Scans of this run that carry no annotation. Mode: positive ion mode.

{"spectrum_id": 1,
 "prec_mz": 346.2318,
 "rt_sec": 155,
 "mz_array": [89.0582,90.0613,133.0842,134.0873,177.1106,178.1129,183.0767,221.1369,239.1462,283.1745,327.1995,328.2027,329.2049,344.2251],
 "intensity_array": [38,3,44,4,17,3,3,5,4,3,100,28,7,6]}

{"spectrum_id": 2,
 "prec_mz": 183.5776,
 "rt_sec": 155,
 "mz_array": [97.9662,100.9878,116.0288,118.9999,126.0223,126.0407,132.9388,135.0481,139.0499,145.0161,145.1092,148.0563,159.9678,160.1028,161.0632,162.0667,163.0219,177.0392,181.0411],
 "intensity_array": [6,3,5,6,4,15,6,4,45,4,4,8,15,7,100,9,9,4,10]}

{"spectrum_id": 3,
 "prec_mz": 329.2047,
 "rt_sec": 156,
 "mz_array": [87.0422,89.0579,90.0636,107.0688,133.0834,134.0852,151.0954,177.1102,178.1138,195.1244,221.1364,239.1486,265.1630,283.1734,327.1986,329.2047],
 "intensity_array": [2,100,7,3,95,6,2,30,3,2,8,6,3,6,84,4]}

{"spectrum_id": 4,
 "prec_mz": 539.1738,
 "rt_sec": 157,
 "mz_array": [124.9994,169.0221,195.0559,227.0792,239.0790,243.1138,318.1188,332.1761,336.0182,353.1579,375.2091,406.0141,407.2045,419.2190,419.2732,435.2231,437.2262,439.2416,458.9090,519.1893,536.2574,539.1750],
 "intensity_array": [1,2,2,3,2,3,2,2,2,2,2,2,2,10,2,3,5,4,2,2,2,100]}

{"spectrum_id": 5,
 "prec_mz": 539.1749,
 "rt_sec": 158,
 "mz_array": [89.0592,125.0329,159.0362,171.0654,201.0478,239.0798,265.1027,270.0739,281.0807,317.0871,345.0450,371.1639,377.1728,386.7968,419.2220,420.2321,421.0503,437.1553,437.2363,439.2281,446.1439,539.1734],
 "intensity_array": [2,2,2,2,2,3,2,2,2,3,2,2,2,2,14,3,2,2,2,4,3,100]}

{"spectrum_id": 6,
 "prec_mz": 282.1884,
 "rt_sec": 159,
 "mz_array": [89.0434,89.0583,96.0430,97.0648,121.0870,133.0832,134.0831,138.0460,148.1079,151.1433,159.0073,163.0411,168.0547,168.9230,177.1103,181.0485,211.1326,221.1407,242.0531,265.1658,266.1668,282.1890],
 "intensity_array": [5,39,3,3,4,17,3,3,5,5,4,4,4,3,35,4,5,7,5,22,4,100]}

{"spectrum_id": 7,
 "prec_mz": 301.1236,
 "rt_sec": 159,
 "mz_array": [80.9432,89.0584,110.0593,118.0884,130.0443,139.0478,140.0642,145.0561,175.0865,185.1231,187.0220,212.0951,223.0583,228.8944,237.0076,240.1046,244.8817,250.8747,269.1365,276.0805,283.1662,301.1232],
 "intensity_array": [1,1,1,2,1,3,1,1,1,1,2,1,2,2,1,2,2,2,1,2,2,100]}

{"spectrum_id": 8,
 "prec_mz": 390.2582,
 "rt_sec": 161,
 "mz_array": [89.0583,90.0617,133.0843,134.0873,177.1100,205.0897,221.1364,265.1628,283.1724,327.1981,371.2264,372.2293,373.2322,388.2525],
 "intensity_array": [37,2,37,2,18,5,5,2,3,4,100,24,4,16]}

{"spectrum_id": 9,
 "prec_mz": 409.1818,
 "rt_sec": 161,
 "mz_array": [349.1824,350.1895,407.1873,409.1825],
 "intensity_array": [7,2,100,65]}

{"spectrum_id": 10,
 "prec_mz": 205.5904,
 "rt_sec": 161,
 "mz_array": [104.0262,124.0861,126.0416,134.9910,139.0494,145.0149,145.0646,146.0229,148.0545,149.1343,153.0680,158.1510,161.0636,162.0657,162.8347,163.0256,174.0768,181.0348,183.0484,183.0774,184.0774,189.0414],
 "intensity_array": [3,4,12,4,31,6,4,4,17,6,4,4,90,4,4,42,7,17,4,100,6,27]}

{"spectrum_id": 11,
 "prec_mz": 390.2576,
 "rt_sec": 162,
 "mz_array": [87.0425,89.0581,133.0838,134.0882,177.1101,178.1128,221.1365,283.1725,327.1979,371.2263,372.2303,373.2318,388.2530],
 "intensity_array": [2,37,35,3,18,3,4,3,3,100,20,5,16]}

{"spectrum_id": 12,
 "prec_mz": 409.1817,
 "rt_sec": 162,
 "mz_array": [349.1811,407.1874,409.1860],
 "intensity_array": [11,100,8]}

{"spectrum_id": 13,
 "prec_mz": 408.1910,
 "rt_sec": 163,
 "mz_array": [349.1816,350.1872,351.1925,408.1911],
 "intensity_array": [54,9,3,100]}

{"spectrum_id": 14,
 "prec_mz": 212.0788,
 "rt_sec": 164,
 "mz_array": [100.9914,133.0858,138.1231,139.0525,142.9973,148.0578,152.0557,152.0913,155.0421,161.0659,168.0997,172.9869,174.0716,183.0740,189.0426,203.9367,207.0514,212.0780],
 "intensity_array": [8,7,6,20,7,7,11,4,5,32,4,5,11,45,6,7,6,100]}

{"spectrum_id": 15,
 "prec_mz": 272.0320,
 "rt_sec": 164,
 "mz_array": [92.0479,108.0426,116.0249,156.0095,157.0125,158.0066,272.0314],
 "intensity_array": [11,18,4,100,5,4,5]}

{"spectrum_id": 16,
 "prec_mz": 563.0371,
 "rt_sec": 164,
 "mz_array": [147.0778,156.0085,271.0331,290.0904,292.1134,293.0120,294.0166,295.0047,295.1548,296.0112,311.0198,318.1485,323.0344,328.7508,400.0354,443.1084,481.2621,482.2719,502.0227,549.2636,549.2996,561.1628],
 "intensity_array": [3,4,4,2,3,100,9,11,3,2,5,2,2,4,2,2,18,8,2,6,3,2]}

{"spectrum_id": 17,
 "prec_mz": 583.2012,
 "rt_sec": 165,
 "mz_array": [142.9342,158.0088,158.1034,193.0953,216.0143,230.9283,245.0327,249.0735,269.1042,271.0327,339.0840,413.6656,419.2265,425.6622,482.2699,483.2672,520.2697,536.0933,567.2686,580.1913,581.2418,583.2006],
 "intensity_array": [7,12,9,8,7,8,9,7,9,17,9,10,10,9,7,9,10,11,11,9,9,100]}

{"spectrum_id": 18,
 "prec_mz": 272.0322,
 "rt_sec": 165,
 "mz_array": [92.0478,108.0428,116.0263,156.0095,157.0124,158.0057,272.0317],
 "intensity_array": [9,13,4,100,8,4,7]}

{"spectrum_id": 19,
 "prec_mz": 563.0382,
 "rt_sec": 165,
 "mz_array": [156.0086,238.8536,265.1595,271.0304,293.0118,294.0154,295.0087,311.0259,344.9941,481.2241,481.2634],
 "intensity_array": [5,2,2,4,100,18,11,3,2,2,3]}

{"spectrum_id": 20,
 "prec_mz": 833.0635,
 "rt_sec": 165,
 "mz_array": [271.0287,293.0118,294.0148,295.0080,311.0209,563.0394,564.0468,565.0316],
 "intensity_array": [3,100,11,6,2,13,4,2]}

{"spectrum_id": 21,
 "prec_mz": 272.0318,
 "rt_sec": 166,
 "mz_array": [92.0484,108.0423,116.0262,156.0092,157.0118,158.0061,272.0323],
 "intensity_array": [11,13,3,100,8,3,5]}

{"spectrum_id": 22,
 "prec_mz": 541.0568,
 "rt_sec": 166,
 "mz_array": [156.0087,157.0133,158.0047,271.0301,272.0344,273.0273],
 "intensity_array": [45,4,3,100,11,7]}

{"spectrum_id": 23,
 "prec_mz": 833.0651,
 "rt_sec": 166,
 "mz_array": [199.1485,271.0280,293.0123,294.0138,295.0089,296.0108,311.0177,563.0364,564.0435,565.0330,643.6606],
 "intensity_array": [2,3,100,17,9,4,5,16,2,2,2]}

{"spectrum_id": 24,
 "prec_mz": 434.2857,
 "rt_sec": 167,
 "mz_array": [87.0429,89.0581,133.0841,134.0876,177.1107,221.1368,227.1026,265.1627,327.2008,371.2266,415.2525,416.2559,417.2589,432.2793],
 "intensity_array": [2,34,37,2,19,6,4,3,3,3,100,20,4,29]}

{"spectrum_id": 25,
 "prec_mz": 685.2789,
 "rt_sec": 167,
 "mz_array": [89.0581,133.0842,156.0085,177.1109,221.1324,271.0306,272.0322,415.2520,416.2542,417.2625],
 "intensity_array": [16,20,10,7,3,7,3,100,16,3]}

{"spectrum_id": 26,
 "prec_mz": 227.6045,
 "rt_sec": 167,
 "mz_array": [100.9858,106.8642,126.0432,139.0493,145.0158,161.0626,163.0260,171.0345,174.0750,181.0342,183.0747,184.0810,189.0420,191.0500,198.0288,205.0390,205.0905,206.0934,207.0528,208.0547,211.0469,225.0588],
 "intensity_array": [7,5,8,20,21,35,22,6,10,7,61,3,34,6,4,6,100,5,45,4,5,6]}

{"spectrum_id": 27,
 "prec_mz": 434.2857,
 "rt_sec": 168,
 "mz_array": [89.0582,133.0841,134.0880,177.1103,221.1366,227.1025,265.1618,309.1876,327.1989,371.2249,415.2526,416.2567,417.2574,432.2793],
 "intensity_array": [31,37,2,21,7,4,3,2,3,4,100,21,5,32]}

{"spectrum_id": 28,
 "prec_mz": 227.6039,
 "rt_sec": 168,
 "mz_array": [124.9887,126.0426,139.0497,145.0166,148.0526,159.0197,160.0585,161.0638,162.0609,163.0284,181.0351,182.0784,183.0758,185.0746,189.0414,196.0879,205.0898,206.0915,207.0527,208.0548,224.0693,225.0635],
 "intensity_array": [9,11,17,36,5,4,4,74,6,29,9,4,56,5,26,9,100,6,33,9,5,6]}

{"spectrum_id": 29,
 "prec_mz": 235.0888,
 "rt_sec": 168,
 "mz_array": [116.9667,125.0370,138.0274,139.0293,139.0529,146.0397,152.0583,160.0431,160.9859,161.0595,165.9795,174.0461,174.0686,176.9095,177.0082,182.0550,183.0703,193.0043,199.1348,205.0125,205.0875,235.0884],
 "intensity_array": [15,15,32,16,31,13,12,44,37,31,14,19,25,17,12,12,33,17,26,36,51,100]}

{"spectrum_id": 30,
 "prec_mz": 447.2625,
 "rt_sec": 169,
 "mz_array": [87.0416,89.0584,103.0370,104.0415,131.0667,133.0840,134.0889,147.0646,163.0944,175.0965,177.1099,191.0890,207.1220,221.1369,235.1167,383.2268,393.2083,411.2225,429.2326,430.2367,431.2407,447.2585],
 "intensity_array": [5,23,33,3,3,27,3,5,2,3,9,7,3,6,8,4,14,4,100,26,5,10]}

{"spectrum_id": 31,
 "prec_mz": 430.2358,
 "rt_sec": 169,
 "mz_array": [87.0427,89.0582,103.0368,131.0691,133.0842,134.0877,147.0640,175.0947,177.1107,191.0902,221.1366,235.1168,265.1641,309.1897,327.2000,371.2247,415.2530,416.2569,430.2327],
 "intensity_array": [5,43,13,2,43,3,3,3,21,3,8,3,2,2,3,2,100,13,2]}

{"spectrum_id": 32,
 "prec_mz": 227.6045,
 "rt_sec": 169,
 "mz_array": [89.0605,130.0441,131.0489,133.0168,139.0527,143.0049,143.9977,145.0143,149.0093,161.0662,163.0271,163.9343,175.0849,182.0392,183.0756,189.0484,191.0695,193.0643,205.0888,207.0526,218.0936,226.1014],
 "intensity_array": [19,18,11,10,33,16,11,22,12,42,50,12,11,12,66,40,11,12,100,61,16,13]}

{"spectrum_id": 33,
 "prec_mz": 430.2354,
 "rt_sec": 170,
 "mz_array": [87.0424,89.0580,90.0593,103.0378,104.0406,131.0664,133.0842,134.0895,147.0632,175.0967,177.1099,191.0891,207.1190,221.1358,235.1149,265.1645,283.1738,327.1975,371.2247,415.2535,416.2575,430.2367],
 "intensity_array": [6,61,2,30,3,6,53,3,7,3,29,5,3,8,7,4,2,4,5,100,9,4]}

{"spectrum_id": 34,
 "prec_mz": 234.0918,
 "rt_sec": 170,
 "mz_array": [100.9910,117.0407,127.0295,135.0455,139.0497,142.9867,147.0368,153.9561,159.0522,161.0641,168.0544,174.0678,176.9997,181.0464,183.0730,192.9338,192.9532,201.8934,205.0953,212.0768,216.0685,234.0923],
 "intensity_array": [3,5,4,4,10,5,10,6,4,6,4,4,4,5,5,5,7,5,10,9,5,100]}

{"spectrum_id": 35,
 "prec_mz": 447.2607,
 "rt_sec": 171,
 "mz_array": [87.0426,89.0585,103.0375,119.0674,131.0704,133.0851,177.1101,191.0883,219.1261,221.1346,235.1136,239.1462,308.1711,341.1789,383.2269,385.2111,393.2101,411.2174,429.2316,430.2347,431.2352,447.2656],
 "intensity_array": [14,14,35,3,3,19,12,5,3,5,9,3,3,3,5,3,9,4,100,12,7,10]}

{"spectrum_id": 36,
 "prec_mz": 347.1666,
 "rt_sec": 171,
 "mz_array": [185.0983,187.0812,191.1040,199.0697,201.1059,212.8575,230.0521,254.0344,263.0643,271.0659,277.1530,279.0906,288.1241,296.1560,301.1101,306.8636,324.1393,331.1755,332.1757,345.1535,345.2187,347.1671],
 "intensity_array": [1,1,1,1,1,1,1,1,1,1,2,1,1,1,1,1,1,1,1,25,2,100]}

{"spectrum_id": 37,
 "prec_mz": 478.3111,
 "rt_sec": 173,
 "mz_array": [87.0427,89.0582,90.0613,133.0841,134.0878,177.1099,178.1130,221.1360,249.1149,265.1631,309.1882,371.2272,415.2522,459.2794,460.2828,461.2854,476.3056,478.3107],
 "intensity_array": [3,47,3,46,3,24,2,8,5,4,3,3,3,100,24,5,51,3]}

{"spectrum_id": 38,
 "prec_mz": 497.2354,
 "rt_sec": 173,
 "mz_array": [495.2406,497.2372],
 "intensity_array": [100,89]}

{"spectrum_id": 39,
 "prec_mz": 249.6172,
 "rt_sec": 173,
 "mz_array": [100.0200,117.0390,118.9997,132.0477,139.0500,145.0161,161.0656,163.0270,174.0661,181.0375,183.0752,189.0413,190.0382,196.0825,205.0897,207.0521,218.0940,225.0635,227.1028,228.1018,231.0517,233.0686],
 "intensity_array": [4,6,6,5,17,23,17,16,7,12,31,38,5,8,38,63,6,10,100,5,6,42]}

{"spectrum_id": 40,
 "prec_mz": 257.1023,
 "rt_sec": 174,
 "mz_array": [89.0559,103.0351,116.9619,138.0280,139.0488,147.0362,152.0631,160.0435,160.9863,162.0614,176.0425,176.7883,182.0584,204.0721,205.0123,220.0263,222.0155,226.0846,234.0890,235.0908,249.0352,257.1000],
 "intensity_array": [8,6,6,10,6,23,6,24,9,7,6,7,26,12,8,7,9,6,7,13,12,100]}

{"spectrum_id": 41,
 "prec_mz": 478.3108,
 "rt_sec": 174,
 "mz_array": [87.0422,89.0582,131.0681,133.0841,134.0877,177.1102,178.1142,221.1362,249.1149,265.1631,309.1911,371.2255,415.2530,459.2791,460.2820,461.2849,476.3054,478.3109],
 "intensity_array": [3,47,2,49,3,25,2,8,4,3,3,2,4,100,23,5,51,3]}

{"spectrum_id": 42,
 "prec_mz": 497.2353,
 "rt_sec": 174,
 "mz_array": [437.2346,495.2398,497.2357],
 "intensity_array": [5,100,36]}

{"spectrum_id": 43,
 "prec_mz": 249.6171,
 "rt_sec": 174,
 "mz_array": [76.8731,89.0592,124.9913,133.0831,139.0500,145.0155,146.0214,152.0564,157.0899,161.0627,163.0257,174.0701,181.0391,183.0766,189.0413,196.0832,205.0893,207.0515,225.1417,227.1023,233.0687,246.7685],
 "intensity_array": [6,12,6,7,24,27,6,9,7,50,41,8,23,52,26,12,48,43,6,100,38,7]}

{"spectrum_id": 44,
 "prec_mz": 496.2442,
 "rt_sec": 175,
 "mz_array": [437.2343,438.2378,496.2437],
 "intensity_array": [33,6,100]}

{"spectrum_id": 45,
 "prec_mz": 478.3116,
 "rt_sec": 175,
 "mz_array": [87.0421,89.0581,90.0622,133.0838,134.0876,177.1105,178.1143,221.1364,265.1615,309.1868,327.1986,371.2256,415.2521,459.2794,460.2824,461.2857,476.3059,478.3085],
 "intensity_array": [3,43,2,45,4,23,2,10,4,2,2,3,3,100,24,4,52,3]}

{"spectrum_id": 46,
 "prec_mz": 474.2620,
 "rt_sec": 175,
 "mz_array": [87.0431,89.0583,90.0628,103.0372,131.0688,133.0841,134.0867,147.0640,175.0949,177.1099,191.0897,221.1369,235.1174,265.1627,309.1878,371.2287,415.2487,459.2795,460.2822],
 "intensity_array": [5,43,2,13,3,51,2,4,3,24,3,9,3,4,3,4,4,100,14]}

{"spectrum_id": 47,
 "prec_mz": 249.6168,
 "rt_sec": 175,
 "mz_array": [100.9926,126.0394,130.0463,139.0508,145.0149,148.0513,161.0627,163.0244,164.0258,174.0703,183.0738,189.0434,196.0841,203.1169,205.0854,205.9754,207.0548,218.0970,227.1019,228.1142,231.0542,233.0652],
 "intensity_array": [10,10,14,12,24,18,40,28,10,10,12,65,11,10,30,21,28,19,100,10,15,27]}

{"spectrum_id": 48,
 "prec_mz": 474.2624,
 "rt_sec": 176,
 "mz_array": [87.0422,89.0582,103.0372,107.0693,131.0690,133.0842,134.0881,147.0639,175.0942,177.1112,191.0903,221.1365,235.1156,279.1410,309.1870,371.2250,415.2559,427.2531,441.2657,459.2788,460.2816,474.2609],
 "intensity_array": [5,45,29,2,4,58,5,5,5,22,3,8,3,2,3,4,3,3,3,100,14,3]}

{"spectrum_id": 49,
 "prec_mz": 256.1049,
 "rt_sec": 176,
 "mz_array": [138.0300,139.0774,145.9590,146.0383,155.0431,159.9818,161.0508,179.0102,181.0425,181.0626,182.0397,183.0728,195.1452,203.0695,205.0901,206.9703,209.1523,220.0963,227.1122,239.1530,247.1018,256.1065],
 "intensity_array": [8,10,12,16,10,9,11,9,11,16,19,23,7,9,35,7,9,9,7,15,8,100]}

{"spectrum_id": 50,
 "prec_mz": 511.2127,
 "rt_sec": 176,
 "mz_array": [207.0524,293.0783,393.2090,451.2148,452.2163,509.2216,511.2130],
 "intensity_array": [2,2,7,14,4,100,43]}

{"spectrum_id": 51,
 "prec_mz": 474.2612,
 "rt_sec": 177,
 "mz_array": [87.0417,89.0584,90.0620,103.0379,104.0410,131.0678,133.0846,134.0854,147.0636,177.1096,178.1171,191.0902,221.1341,235.1186,265.1654,309.1902,323.1644,327.2005,367.1926,459.2792,460.2789,474.2676],
 "intensity_array": [14,58,4,46,5,8,69,7,12,38,5,7,13,12,5,7,6,5,5,100,10,10]}

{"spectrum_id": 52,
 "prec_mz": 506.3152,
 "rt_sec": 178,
 "mz_array": [87.0419,89.0577,90.0623,103.0374,131.0701,133.0844,134.0874,175.0958,177.1101,178.1140,221.1352,239.1467,279.1438,309.1890,371.2310,415.2520,441.2415,451.2190,459.2754,503.3054,504.3064,506.3159],
 "intensity_array": [7,70,6,7,7,100,14,5,45,9,13,4,4,5,3,6,4,4,7,44,30,8]}

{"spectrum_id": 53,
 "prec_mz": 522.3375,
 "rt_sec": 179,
 "mz_array": [87.0429,89.0581,131.0678,133.0840,134.0873,177.1105,221.1358,265.1631,309.1894,353.2159,415.2528,459.2790,503.3054,504.3094,505.3110,520.3328,522.3380],
 "intensity_array": [2,32,2,38,3,21,6,5,3,2,2,3,100,24,5,97,4]}

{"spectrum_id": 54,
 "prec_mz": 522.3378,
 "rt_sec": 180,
 "mz_array": [87.0419,89.0581,90.0618,133.0840,134.0867,177.1102,221.1361,265.1622,271.1276,309.1880,415.2502,459.2782,503.3054,504.3089,505.3094,520.3322,522.3360],
 "intensity_array": [3,43,2,42,3,21,7,4,4,3,3,3,100,22,5,89,5]}

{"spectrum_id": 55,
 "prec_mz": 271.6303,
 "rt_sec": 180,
 "mz_array": [139.0513,145.0164,161.0621,163.0274,174.0707,181.0369,183.0744,189.0409,196.0854,205.0888,207.0507,208.0565,218.1015,225.0646,227.1031,233.0692,240.2085,249.1159,251.0812,251.1182,252.0852,259.0867],
 "intensity_array": [8,14,31,24,5,10,17,22,17,15,27,4,4,6,37,27,3,100,22,5,3,5]}

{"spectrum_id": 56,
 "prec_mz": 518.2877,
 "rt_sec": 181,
 "mz_array": [87.0428,89.0582,90.0611,103.0373,131.0682,133.0840,134.0890,147.0635,175.0935,177.1107,191.0896,221.1378,235.1163,265.1623,279.1415,309.1881,353.2155,397.2463,459.2759,503.3065,504.3079,518.2873],
 "intensity_array": [6,47,2,17,4,55,3,5,3,27,4,11,5,4,2,3,3,3,3,100,18,7]}

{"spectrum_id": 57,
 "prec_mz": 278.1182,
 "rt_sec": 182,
 "mz_array": [103.0409,121.0682,137.0087,138.0324,156.0136,159.0477,161.0632,168.0491,178.9960,183.0777,189.0456,203.0780,204.0755,205.0143,218.1013,227.1037,233.0815,249.1126,255.1151,256.0943,257.0961,278.1155],
 "intensity_array": [7,10,9,8,9,18,31,13,7,30,8,14,9,8,15,14,8,12,9,9,7,100]}

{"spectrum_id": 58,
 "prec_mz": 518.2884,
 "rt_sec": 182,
 "mz_array": [87.0418,89.0583,103.0379,131.0673,133.0838,134.0864,147.0603,163.0961,175.0945,177.1102,191.0893,221.1355,235.1155,265.1637,283.1718,323.1719,353.2097,415.2513,459.2800,503.3061,504.3075,518.2916],
 "intensity_array": [11,56,22,4,60,6,4,4,8,31,16,13,7,5,5,4,4,4,4,100,16,9]}

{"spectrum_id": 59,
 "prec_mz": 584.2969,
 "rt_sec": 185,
 "mz_array": [275.1122,319.1383,419.2253,437.2374,507.2773,525.2902,526.2886,539.2638,584.2975],
 "intensity_array": [2,3,2,2,3,15,4,2,100]}

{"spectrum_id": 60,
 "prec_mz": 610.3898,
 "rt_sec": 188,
 "mz_array": [87.0424,89.0581,90.0617,131.0676,133.0838,134.0886,177.1108,221.1354,265.1655,591.3599,592.3605,593.3652,608.3849,610.3883],
 "intensity_array": [4,34,3,2,32,3,14,3,3,43,11,3,100,6]}

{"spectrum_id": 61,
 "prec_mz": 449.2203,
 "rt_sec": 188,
 "mz_array": [89.0572,112.0402,133.0811,135.0203,144.0583,153.0312,169.0986,221.1440,258.1004,299.1352,301.0395,308.1394,315.1576,326.1425,336.0979,366.0657,367.9505,393.1386,408.1874,411.9886,437.2507,446.2175],
 "intensity_array": [100,29,21,26,23,64,22,43,26,24,23,47,23,28,29,35,26,39,26,22,21,31]}

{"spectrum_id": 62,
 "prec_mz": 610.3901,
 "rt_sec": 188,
 "mz_array": [87.0428,89.0582,133.0838,177.1106,221.1350,265.1630,591.3586,592.3626,593.3636,608.3849,610.3914],
 "intensity_array": [2,19,21,10,3,2,44,13,3,100,7]}

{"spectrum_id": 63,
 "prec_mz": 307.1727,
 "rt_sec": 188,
 "mz_array": [89.0584,90.0574,107.0876,131.0768,133.0856,134.0878,144.0748,149.0335,166.0613,166.0894,173.0756,175.0921,177.1091,188.1008,189.0613,210.1140,211.0277,217.0891,232.1280,250.8083,261.1272,307.1689],
 "intensity_array": [100,7,10,7,69,8,56,6,8,49,12,7,51,11,11,14,7,9,15,7,7,26]}

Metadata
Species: Homo sapiens
MS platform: maXis
Study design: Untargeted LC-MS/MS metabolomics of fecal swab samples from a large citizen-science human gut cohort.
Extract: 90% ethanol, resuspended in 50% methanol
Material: feces
Clinical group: unhealthy (not otherwise specified)
Data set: AmericanGut3K dataset
